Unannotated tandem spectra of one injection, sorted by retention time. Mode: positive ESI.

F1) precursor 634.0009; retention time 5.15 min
<peaks>
633.9951 / 100
372.8202 / 91
430.8281 / 52
562.9232 / 35
133.0850 / 23
177.1083 / 16
89.0596 / 15
563.9167 / 11
373.8276 / 10
175.0386 / 8
155.0999 / 8
144.0759 / 7
190.1173 / 7
187.0728 / 6
124.0832 / 6
217.9200 / 6
431.8360 / 6
221.1136 / 5
178.1145 / 5
221.1364 / 5
263.1497 / 5
102.0670 / 5
430.7707 / 5
87.0446 / 4
129.0857 / 4
146.0912 / 4
611.7528 / 4
187.1049 / 4
166.0855 / 4
284.1939 / 4
245.9158 / 4
562.8768 / 4
168.1094 / 4
</peaks>

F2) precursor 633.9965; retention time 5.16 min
<peaks>
633.9957 / 100
372.8217 / 71
430.8241 / 44
562.9192 / 32
89.0589 / 20
563.9235 / 15
133.0864 / 10
155.1001 / 9
217.9207 / 7
87.0446 / 7
177.1102 / 6
344.9720 / 6
199.1251 / 5
168.1056 / 5
373.8288 / 5
124.0771 / 4
431.8340 / 4
166.0847 / 4
219.1247 / 4
188.1054 / 4
450.0247 / 4
102.0666 / 4
210.1112 / 4
187.0758 / 4
234.1443 / 4
455.5369 / 4
80.0549 / 3
221.1360 / 3
245.9151 / 3
187.0414 / 3
590.0675 / 3
</peaks>

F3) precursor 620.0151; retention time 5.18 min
<peaks>
620.0136 / 100
540.0052 / 47
393.9690 / 21
245.9357 / 16
475.9945 / 16
558.0157 / 14
133.0852 / 14
477.9874 / 14
331.9519 / 13
269.9364 / 13
89.0586 / 13
455.9839 / 11
246.9199 / 10
287.9475 / 10
413.9774 / 9
351.9600 / 9
177.1113 / 9
247.9337 / 9
290.9281 / 8
227.9261 / 8
267.9393 / 8
289.9389 / 7
311.9456 / 7
229.9195 / 7
248.9134 / 7
102.0671 / 6
309.9531 / 6
125.9905 / 6
415.9696 / 6
288.9312 / 6
291.9366 / 5
243.9424 / 5
349.9634 / 5
254.9265 / 5
274.9319 / 5
186.9641 / 5
</peaks>

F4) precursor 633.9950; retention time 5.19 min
<peaks>
633.9933 / 100
372.8217 / 42
562.9222 / 39
133.0831 / 12
177.1110 / 12
89.0598 / 11
430.8240 / 10
217.0844 / 8
87.0421 / 7
217.9183 / 6
124.0814 / 5
563.9239 / 5
175.0938 / 4
221.1326 / 4
199.1207 / 4
166.0892 / 4
168.1049 / 4
102.0676 / 4
134.0870 / 3
190.1182 / 3
167.0885 / 3
215.0667 / 2
80.0583 / 2
262.1196 / 2
364.2058 / 2
259.9378 / 2
257.8226 / 2
525.2781 / 2
155.0958 / 2
619.6863 / 2
208.0502 / 2
251.0625 / 2
279.0690 / 2
459.8546 / 2
632.3475 / 2
189.0950 / 2
</peaks>

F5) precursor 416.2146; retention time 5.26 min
<peaks>
119.0849 / 100
120.0882 / 11
135.0812 / 11
</peaks>

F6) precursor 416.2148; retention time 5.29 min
<peaks>
119.0844 / 100
135.0795 / 22
120.0882 / 12
133.0640 / 9
416.2151 / 6
391.1411 / 6
91.0524 / 5
373.1220 / 5
157.1035 / 4
</peaks>

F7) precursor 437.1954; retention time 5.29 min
<peaks>
437.1939 / 100
407.1452 / 11
383.1039 / 10
405.1465 / 9
391.1628 / 9
412.1198 / 8
416.1888 / 8
432.1734 / 8
431.1324 / 8
371.1294 / 8
288.3339 / 7
370.1361 / 7
435.0611 / 7
435.2154 / 7
430.0962 / 6
279.0051 / 6
161.1315 / 6
162.9864 / 6
409.1396 / 6
212.2025 / 6
215.0108 / 6
412.2050 / 5
414.1170 / 5
406.6649 / 5
429.1296 / 5
269.0149 / 5
303.1314 / 5
348.3047 / 5
411.1539 / 5
96.0861 / 5
193.0314 / 5
426.7222 / 5
427.1552 / 5
217.1964 / 5
363.0337 / 5
378.2833 / 5
</peaks>

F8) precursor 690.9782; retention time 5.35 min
<peaks>
115.0863 / 100
372.8224 / 20
357.1477 / 14
133.0853 / 11
221.1371 / 10
116.0876 / 9
89.0606 / 9
177.1107 / 9
80.0533 / 6
146.0930 / 5
210.1149 / 4
188.1034 / 4
232.1291 / 4
</peaks>

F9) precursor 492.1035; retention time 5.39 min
<peaks>
492.1035 / 100
421.0293 / 64
246.9232 / 46
304.9285 / 27
444.1461 / 19
413.2573 / 16
415.2477 / 16
405.1548 / 14
175.1467 / 13
489.3336 / 13
201.0894 / 12
355.2076 / 11
247.9369 / 11
175.0367 / 10
446.1428 / 10
85.0644 / 9
489.1969 / 9
426.1436 / 9
119.0946 / 8
355.2457 / 8
461.1029 / 8
490.3496 / 8
298.1783 / 8
423.1721 / 8
425.1633 / 8
133.0989 / 8
272.9448 / 8
422.0261 / 8
474.4879 / 8
475.2796 / 7
185.0242 / 7
422.9295 / 7
281.1529 / 6
305.9293 / 6
333.2106 / 6
403.1177 / 6
</peaks>

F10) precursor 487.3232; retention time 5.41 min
<peaks>
487.3254 / 100
162.1111 / 54
353.2342 / 14
484.2687 / 13
247.1743 / 13
444.1400 / 12
424.1780 / 9
357.3452 / 8
445.1074 / 8
357.1581 / 7
381.1847 / 7
426.1441 / 7
135.1181 / 6
380.8524 / 6
447.1647 / 6
467.1095 / 6
413.2637 / 6
417.8651 / 6
261.1310 / 6
292.9863 / 6
254.9742 / 5
431.7026 / 5
111.0726 / 5
297.0097 / 5
251.2070 / 5
255.1467 / 5
421.1315 / 5
163.1170 / 5
227.0396 / 5
483.0083 / 5
485.2647 / 5
232.1786 / 5
403.1277 / 5
405.1624 / 5
412.1539 / 5
133.1014 / 5
</peaks>

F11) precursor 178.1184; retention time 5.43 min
<peaks>
178.1205 / 100
162.0374 / 12
119.0480 / 10
155.0309 / 5
</peaks>

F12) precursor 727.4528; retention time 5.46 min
<peaks>
415.2816 / 100
413.2670 / 42
416.2863 / 33
433.2965 / 18
414.2625 / 10
177.1132 / 10
133.0844 / 10
667.3037 / 8
118.0742 / 7
337.1107 / 7
685.2960 / 6
378.2911 / 6
724.3206 / 6
724.4074 / 5
254.1406 / 5
582.7083 / 5
687.5838 / 5
89.0586 / 5
400.0471 / 5
725.3348 / 5
124.0837 / 5
190.1186 / 5
415.6738 / 5
435.2894 / 5
122.0941 / 5
210.1151 / 5
571.5911 / 5
643.8890 / 5
295.1312 / 5
417.2782 / 5
716.5826 / 5
450.2632 / 4
371.8532 / 4
723.4770 / 4
91.0634 / 4
173.0983 / 4
</peaks>

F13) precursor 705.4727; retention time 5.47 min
<peaks>
357.2761 / 100
355.2631 / 59
373.2739 / 54
358.2838 / 44
356.2668 / 26
374.2768 / 20
89.0589 / 16
124.0793 / 13
703.4245 / 12
337.2572 / 11
133.0850 / 10
339.2750 / 10
207.1400 / 9
229.1911 / 9
319.2400 / 8
338.2570 / 8
184.0702 / 7
177.1093 / 7
261.1819 / 6
592.8747 / 6
467.7329 / 6
215.1786 / 6
263.1375 / 6
679.0596 / 6
684.0000 / 6
221.1358 / 6
397.1473 / 6
702.2977 / 6
169.0169 / 5
336.6855 / 5
115.0804 / 5
226.1057 / 5
247.1678 / 5
285.2187 / 5
211.1422 / 5
305.1723 / 5
</peaks>

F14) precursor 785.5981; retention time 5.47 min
<peaks>
357.2770 / 100
355.2614 / 24
358.2786 / 21
785.6083 / 14
373.2730 / 14
783.5782 / 13
375.2824 / 13
429.2213 / 11
339.2719 / 9
447.2358 / 9
356.2638 / 8
243.2087 / 8
374.2729 / 7
742.4420 / 6
765.5810 / 6
281.1977 / 6
372.8011 / 5
781.5699 / 5
225.0992 / 5
275.2009 / 5
299.1363 / 5
782.5873 / 5
201.1673 / 5
743.4307 / 5
215.1837 / 5
722.0660 / 5
189.1618 / 5
219.1126 / 5
165.1321 / 4
499.8734 / 4
339.2405 / 4
395.2173 / 4
405.7168 / 4
105.0690 / 4
257.2244 / 4
783.0332 / 4
</peaks>

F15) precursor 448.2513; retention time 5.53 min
<peaks>
448.2489 / 100
419.1773 / 39
132.0111 / 30
437.1876 / 30
444.1481 / 29
442.1885 / 24
413.1779 / 23
420.1841 / 18
91.0520 / 16
402.6936 / 15
426.1433 / 15
385.1269 / 14
192.0411 / 12
390.2235 / 12
123.1143 / 11
129.0672 / 11
281.1098 / 11
425.1433 / 11
135.1196 / 11
421.1243 / 11
422.1290 / 11
402.2319 / 10
401.2610 / 10
429.1850 / 10
444.0697 / 10
127.0456 / 9
188.1353 / 9
446.2974 / 9
319.9037 / 9
321.1208 / 9
383.1584 / 9
401.1025 / 9
258.9948 / 9
305.9819 / 9
366.1356 / 9
199.1220 / 8
</peaks>

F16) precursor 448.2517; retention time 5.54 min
<peaks>
448.2512 / 100
437.1868 / 28
421.1338 / 26
444.1407 / 24
388.2246 / 24
192.0358 / 19
219.1417 / 15
426.1419 / 15
401.1654 / 14
424.7025 / 14
419.1722 / 13
110.8539 / 12
428.1840 / 11
116.0682 / 11
277.0023 / 11
383.1110 / 10
258.9911 / 10
105.0602 / 9
283.1959 / 9
401.1263 / 9
405.1632 / 9
201.1789 / 9
99.0686 / 9
119.0863 / 8
260.1249 / 8
401.0666 / 8
83.0497 / 8
122.0297 / 8
132.1011 / 8
173.1318 / 8
199.1122 / 8
288.0361 / 8
385.1266 / 8
387.1531 / 8
437.1447 / 8
402.1680 / 8
</peaks>

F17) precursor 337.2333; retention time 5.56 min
<peaks>
337.2366 / 100
335.2122 / 12
117.0698 / 7
95.0836 / 6
124.1217 / 5
328.6979 / 5
162.1142 / 5
316.1462 / 5
152.0803 / 5
100.0739 / 4
245.1217 / 4
334.9428 / 4
317.2144 / 4
321.2092 / 4
328.2375 / 4
171.1337 / 3
277.1665 / 3
335.2553 / 3
</peaks>

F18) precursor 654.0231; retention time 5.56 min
<peaks>
186.0320 / 100
654.0238 / 28
187.0330 / 23
337.2359 / 21
89.0607 / 18
199.1257 / 12
117.0095 / 9
263.8286 / 8
117.0895 / 7
133.0855 / 7
345.2013 / 7
145.0071 / 7
175.0900 / 7
404.9513 / 6
488.2984 / 6
221.1386 / 6
375.4591 / 6
176.0517 / 5
598.4956 / 5
221.1159 / 5
291.2427 / 5
234.1424 / 5
254.1503 / 5
308.2498 / 5
391.9552 / 5
215.1083 / 5
311.1334 / 5
166.0832 / 4
327.2045 / 4
606.6298 / 4
279.8145 / 4
315.1986 / 4
492.9880 / 4
182.0375 / 4
201.0962 / 4
237.1457 / 4
</peaks>

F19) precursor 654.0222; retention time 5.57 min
<peaks>
186.0316 / 100
654.0242 / 32
133.0830 / 16
89.0581 / 16
177.1127 / 14
188.0259 / 8
337.2350 / 8
210.1177 / 7
87.0414 / 6
187.0349 / 5
243.1521 / 5
117.0103 / 5
345.2083 / 5
492.9965 / 4
188.1055 / 4
595.3047 / 4
</peaks>

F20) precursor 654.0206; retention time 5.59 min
<peaks>
186.0318 / 100
133.0822 / 32
654.0245 / 22
102.0672 / 20
124.0793 / 13
187.0328 / 13
89.0581 / 10
146.0860 / 10
345.2025 / 10
595.3151 / 10
437.2361 / 8
303.1321 / 8
341.1780 / 8
120.0094 / 7
213.1631 / 7
210.1129 / 7
222.7923 / 7
338.2551 / 7
499.7444 / 7
575.4977 / 7
177.1095 / 7
159.1066 / 6
227.1496 / 6
339.1803 / 6
477.2741 / 6
311.0472 / 6
358.8466 / 6
364.2131 / 6
533.2447 / 6
580.3176 / 6
87.0457 / 6
190.1200 / 6
616.2043 / 6
215.1343 / 6
241.1912 / 6
296.2384 / 6
</peaks>

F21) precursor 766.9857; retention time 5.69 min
<peaks>
590.9512 / 100
372.8219 / 52
546.9266 / 29
591.9515 / 24
201.0906 / 11
373.8271 / 8
133.0893 / 6
</peaks>

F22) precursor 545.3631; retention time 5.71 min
<peaks>
545.3627 / 100
133.0834 / 14
284.6845 / 13
80.0537 / 10
103.0370 / 9
146.0939 / 9
124.0731 / 9
232.1291 / 8
109.0989 / 8
157.0963 / 8
295.6991 / 8
361.2249 / 8
186.0355 / 8
126.0885 / 8
182.0607 / 8
542.3790 / 8
91.0528 / 7
537.2347 / 7
159.0685 / 7
420.2585 / 7
463.3514 / 7
343.1862 / 6
419.1709 / 6
145.0904 / 6
416.1775 / 6
242.2569 / 6
256.1621 / 6
197.0269 / 5
303.0204 / 5
423.2463 / 5
131.0673 / 5
206.0780 / 5
371.1602 / 5
382.2913 / 5
486.1917 / 5
542.3195 / 5
</peaks>

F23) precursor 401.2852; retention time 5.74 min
<peaks>
401.2909 / 100
399.2836 / 13
110.1100 / 13
158.1081 / 12
311.1986 / 12
149.1313 / 11
399.3176 / 11
173.1325 / 11
377.0184 / 10
211.0912 / 9
81.0643 / 9
151.1050 / 8
381.2585 / 8
183.1127 / 8
240.9974 / 8
399.2467 / 8
108.0893 / 8
208.2056 / 8
212.9127 / 7
250.2528 / 7
335.1207 / 7
85.0271 / 7
269.9321 / 7
371.1303 / 7
148.1162 / 6
343.2471 / 6
353.1312 / 6
381.3188 / 6
</peaks>

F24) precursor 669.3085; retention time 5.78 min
<peaks>
669.3108 / 100
133.0841 / 40
609.2982 / 21
227.1781 / 19
667.3309 / 19
177.1121 / 17
610.2908 / 12
168.1024 / 11
549.2586 / 9
298.6766 / 9
591.7869 / 9
199.1278 / 8
473.3103 / 8
650.3706 / 8
221.1393 / 8
143.0816 / 8
302.1871 / 8
604.5332 / 7
242.8322 / 7
342.1978 / 7
550.2713 / 7
549.2859 / 7
161.0717 / 7
489.3197 / 7
175.0924 / 6
232.1249 / 6
238.9088 / 6
327.1984 / 6
613.3331 / 6
622.0443 / 6
628.8534 / 6
190.1185 / 6
305.1968 / 6
610.2398 / 6
120.0778 / 6
358.9505 / 6
</peaks>

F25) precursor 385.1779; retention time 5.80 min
<peaks>
385.1764 / 100
383.1943 / 16
105.0734 / 13
83.0299 / 12
115.0566 / 12
261.0555 / 11
91.0591 / 10
133.0992 / 10
309.9427 / 10
131.0831 / 9
267.0558 / 8
277.0125 / 8
164.9048 / 8
141.1113 / 8
215.0813 / 8
242.1951 / 8
383.3257 / 8
110.1021 / 7
116.9861 / 7
345.6794 / 5
</peaks>

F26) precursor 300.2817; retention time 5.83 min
<peaks>
282.2771 / 100
283.2820 / 19
252.2753 / 12
83.0879 / 5
133.0618 / 4
</peaks>

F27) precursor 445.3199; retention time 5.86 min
<peaks>
203.1783 / 100
419.1720 / 77
365.1476 / 66
442.1947 / 41
163.1563 / 40
264.2055 / 39
279.0853 / 39
339.2411 / 36
437.1906 / 36
406.1929 / 33
260.9897 / 32
443.3051 / 32
429.2829 / 30
85.0282 / 28
103.0509 / 28
161.1271 / 28
349.1443 / 28
256.0990 / 27
408.3063 / 27
427.2100 / 27
430.3050 / 26
83.0870 / 25
97.0634 / 25
121.0622 / 25
199.0451 / 25
258.9948 / 25
381.1611 / 25
323.2119 / 24
433.1957 / 24
116.0586 / 23
308.2643 / 22
400.7097 / 22
401.1602 / 22
255.1182 / 20
406.1655 / 20
410.3280 / 20
</peaks>

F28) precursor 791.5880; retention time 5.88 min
<peaks>
233.1717 / 100
791.5992 / 81
773.5659 / 56
457.2208 / 49
177.1155 / 47
117.0908 / 47
89.0579 / 36
371.1669 / 35
741.3665 / 34
175.1318 / 33
778.9048 / 29
625.6417 / 27
180.0032 / 27
616.0009 / 27
382.2565 / 26
617.3176 / 26
265.1626 / 25
415.1778 / 24
775.5634 / 24
299.1326 / 23
444.4160 / 23
729.3772 / 23
144.0772 / 22
528.3368 / 22
737.5104 / 22
166.0854 / 21
251.1878 / 21
771.3658 / 21
146.0931 / 21
163.1433 / 21
379.1602 / 21
534.2860 / 21
711.3395 / 21
758.8034 / 21
161.1261 / 20
647.4521 / 20
</peaks>

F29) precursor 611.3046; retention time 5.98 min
<peaks>
611.3062 / 100
609.3223 / 59
491.2670 / 32
89.0593 / 24
133.0868 / 19
551.2866 / 16
552.2887 / 11
265.1667 / 10
371.2130 / 10
159.0441 / 9
549.3092 / 9
131.0673 / 8
551.3311 / 8
164.1057 / 8
302.6803 / 8
372.8257 / 7
531.3037 / 7
254.1358 / 7
431.2535 / 7
97.0910 / 6
373.9818 / 6
513.2935 / 6
161.1267 / 6
375.1986 / 6
393.6746 / 6
489.2630 / 6
492.6898 / 6
528.2479 / 6
81.0710 / 5
286.1579 / 5
331.1957 / 5
221.1338 / 5
312.0128 / 5
491.2244 / 5
155.1000 / 5
380.7108 / 5
</peaks>

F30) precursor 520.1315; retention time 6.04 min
<peaks>
520.1340 / 100
184.0722 / 15
133.1017 / 6
203.1763 / 6
159.0439 / 6
441.2837 / 5
133.0830 / 5
406.2283 / 5
211.9764 / 4
261.2204 / 4
121.0973 / 4
211.0685 / 4
514.7065 / 4
516.8764 / 4
185.0946 / 4
303.1656 / 4
444.2684 / 4
87.0833 / 4
455.2071 / 4
499.2005 / 4
172.0941 / 4
443.8404 / 4
517.6178 / 4
86.0948 / 4
101.1146 / 4
123.0807 / 4
177.1130 / 4
381.2702 / 4
140.0325 / 3
221.1314 / 3
385.1772 / 3
179.9845 / 3
201.0814 / 3
294.2706 / 3
367.1698 / 3
378.0987 / 3
</peaks>

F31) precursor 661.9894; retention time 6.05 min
<peaks>
546.9260 / 100
372.8212 / 56
217.9193 / 19
133.0853 / 18
177.1137 / 17
547.9235 / 17
116.0689 / 17
144.0772 / 15
201.0912 / 15
89.0591 / 14
561.3828 / 11
131.0687 / 11
660.3875 / 10
618.0063 / 8
621.3853 / 7
187.1113 / 7
642.4020 / 6
303.9091 / 6
648.3674 / 6
205.1035 / 6
146.0917 / 5
595.8490 / 5
159.0421 / 5
210.1201 / 5
291.2431 / 5
659.9728 / 5
619.0131 / 5
243.1498 / 5
548.9348 / 5
658.3973 / 5
659.7081 / 5
114.0375 / 5
223.8802 / 5
615.5197 / 5
117.0888 / 5
164.1037 / 5
</peaks>

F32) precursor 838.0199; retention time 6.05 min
<peaks>
546.9276 / 100
372.8212 / 81
547.9302 / 27
201.0888 / 14
279.2081 / 11
781.3629 / 11
159.0434 / 11
116.0700 / 9
339.2311 / 8
373.8228 / 8
661.9963 / 8
737.5131 / 6
759.3962 / 5
217.9229 / 5
617.9914 / 4
738.5046 / 4
</peaks>

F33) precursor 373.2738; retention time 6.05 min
<peaks>
373.2748 / 100
97.0648 / 20
160.1258 / 10
234.1628 / 9
121.0998 / 8
179.1846 / 8
125.0953 / 7
237.1500 / 7
248.2008 / 7
337.2604 / 7
371.2753 / 7
98.0688 / 7
265.9453 / 6
159.1161 / 6
177.1714 / 6
203.1105 / 6
264.2735 / 6
161.0992 / 6
327.7477 / 6
231.1760 / 6
143.0838 / 5
191.1765 / 5
196.1362 / 5
304.9908 / 5
354.3218 / 5
146.1001 / 5
232.1703 / 5
269.1857 / 5
</peaks>

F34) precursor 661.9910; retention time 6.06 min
<peaks>
546.9270 / 100
372.8196 / 54
177.1116 / 33
133.0832 / 21
116.0690 / 20
547.9396 / 20
168.1083 / 19
116.1074 / 17
175.1012 / 13
660.3914 / 13
102.0686 / 12
124.0786 / 12
210.1199 / 12
659.4120 / 10
271.1443 / 9
649.9050 / 8
390.9750 / 8
548.9304 / 8
323.8457 / 8
89.0604 / 7
639.4233 / 7
235.8120 / 7
376.2389 / 7
617.9987 / 7
599.3111 / 7
383.6607 / 7
416.7031 / 7
201.1085 / 7
481.2591 / 7
547.7724 / 7
185.1102 / 6
620.2869 / 6
654.4828 / 6
229.1614 / 6
303.2232 / 6
553.3791 / 6
</peaks>

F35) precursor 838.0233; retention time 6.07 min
<peaks>
546.9249 / 100
372.8218 / 69
547.9255 / 22
201.0892 / 15
116.0701 / 10
661.9818 / 9
781.3649 / 7
836.4447 / 6
737.4969 / 6
738.4975 / 5
721.3444 / 5
279.2127 / 5
224.1601 / 5
377.9759 / 4
661.3162 / 4
</peaks>

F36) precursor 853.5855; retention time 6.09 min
<peaks>
853.5902 / 100
546.9343 / 10
178.1126 / 7
596.6058 / 7
562.3570 / 7
850.6298 / 6
177.1130 / 6
372.8269 / 6
243.1545 / 6
378.1884 / 6
89.0594 / 5
216.0931 / 5
851.5343 / 5
247.2200 / 5
845.8749 / 5
851.6388 / 5
429.2282 / 5
594.4515 / 5
849.6411 / 5
416.3404 / 5
500.8047 / 5
515.3254 / 5
613.3112 / 5
615.3453 / 5
850.0718 / 5
573.1865 / 4
115.0539 / 4
117.0923 / 4
187.0734 / 4
292.0888 / 4
466.0151 / 4
556.3442 / 4
844.7534 / 4
277.0877 / 4
278.8742 / 4
173.1304 / 4
</peaks>

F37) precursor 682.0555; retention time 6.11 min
<peaks>
186.0318 / 100
682.0562 / 26
145.0088 / 11
117.0106 / 9
133.0838 / 8
177.1088 / 6
103.0489 / 6
187.0409 / 6
89.0576 / 6
679.9268 / 5
</peaks>

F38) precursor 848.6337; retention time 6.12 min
<peaks>
848.6402 / 100
117.0907 / 44
175.1328 / 25
291.2180 / 17
89.0569 / 16
727.7687 / 12
831.6276 / 12
183.1226 / 10
604.3649 / 10
139.1128 / 9
790.3477 / 9
144.0732 / 9
665.4332 / 9
617.3007 / 9
131.0674 / 9
177.1113 / 9
706.8071 / 9
696.4551 / 8
175.1020 / 8
186.9532 / 8
505.3303 / 8
475.8317 / 8
633.7012 / 8
845.5075 / 8
84.0818 / 8
133.0846 / 8
219.1178 / 8
424.1967 / 8
287.1554 / 7
773.3774 / 7
552.4760 / 7
614.3324 / 7
132.0740 / 7
206.0751 / 7
255.1311 / 7
412.3350 / 7
</peaks>

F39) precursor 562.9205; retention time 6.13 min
<peaks>
372.8205 / 100
562.9224 / 55
217.9230 / 13
373.8254 / 7
245.9150 / 6
175.0365 / 6
</peaks>

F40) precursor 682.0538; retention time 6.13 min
<peaks>
186.0328 / 100
682.0488 / 29
187.0354 / 11
117.0109 / 10
177.1099 / 7
89.0606 / 6
188.0291 / 5
145.0042 / 5
680.4254 / 4
</peaks>

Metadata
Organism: Homo sapiens
Mass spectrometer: maXis impact HD
Sample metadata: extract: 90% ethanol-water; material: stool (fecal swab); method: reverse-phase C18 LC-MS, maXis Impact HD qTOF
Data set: American Gut Phase 1 - Metabolomics
